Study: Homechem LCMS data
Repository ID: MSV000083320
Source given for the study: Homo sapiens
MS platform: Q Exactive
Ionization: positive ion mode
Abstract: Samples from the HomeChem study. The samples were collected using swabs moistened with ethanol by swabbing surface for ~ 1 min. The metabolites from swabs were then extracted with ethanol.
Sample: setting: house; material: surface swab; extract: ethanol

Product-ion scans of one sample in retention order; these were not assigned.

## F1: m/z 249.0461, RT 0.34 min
119.0189:142 129.0032:572 131.0189:126 143.0189:435 147.0138:999 155.0189:352 159.0139:244 161.0295:287 171.0138:139 173.0295:354 177.0244:152 189.0243:380 221.0507:83 249.0457:342

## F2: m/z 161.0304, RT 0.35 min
84.9598:69 85.0135:47 103.0240:210 105.0032:53 107.0007:41 119.0188:38 121.0345:63 131.0189:48 133.0170:228 133.0345:999 143.0190:34 151.0269:59 151.0451:326 161.0295:813

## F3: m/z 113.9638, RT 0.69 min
90.9477:999 108.9583:225 113.9637:361

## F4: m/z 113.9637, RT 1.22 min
90.9477:999 108.9583:209 113.9637:356

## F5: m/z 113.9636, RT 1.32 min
90.9477:999 108.9582:207 113.9636:362

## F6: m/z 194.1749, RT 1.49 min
107.0490:57 113.0418:34 135.0440:999 176.0713:47

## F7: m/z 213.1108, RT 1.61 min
75.0639:51 107.0491:162 133.1621:50 140.0466:148 153.0909:68 155.0704:68 163.0390:89 167.0701:154 176.8201:50 177.9930:63 195.1006:106 205.9261:54 213.1096:999

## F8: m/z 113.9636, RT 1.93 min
90.9477:999 108.9582:198 113.9637:372

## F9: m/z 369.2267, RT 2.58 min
107.0495:11 329.1357:10 351.1759:32 351.2144:138 369.2251:999

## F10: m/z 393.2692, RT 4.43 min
95.0856:161 99.0441:285 119.0854:174 123.0805:188 125.0962:301 127.1120:343 135.0803:246 137.0964:168 163.1119:258 189.1271:163 205.1220:265 349.2354:161 357.2425:213 393.2640:999

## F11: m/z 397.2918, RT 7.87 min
81.0701:86 95.0492:116 95.0857:92 121.1008:85 133.1013:56 159.9591:69 264.7710:65 309.7480:63 318.1471:72 324.3231:63 387.7263:64 397.2868:999

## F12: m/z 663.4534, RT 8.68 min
327.0781:231 383.1407:411 439.2032:635 495.2658:999 551.3282:407 607.3908:251 663.4538:55

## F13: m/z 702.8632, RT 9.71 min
90.9767:433 158.9641:636 226.9516:999 294.9396:35 362.9260:177 430.9137:50
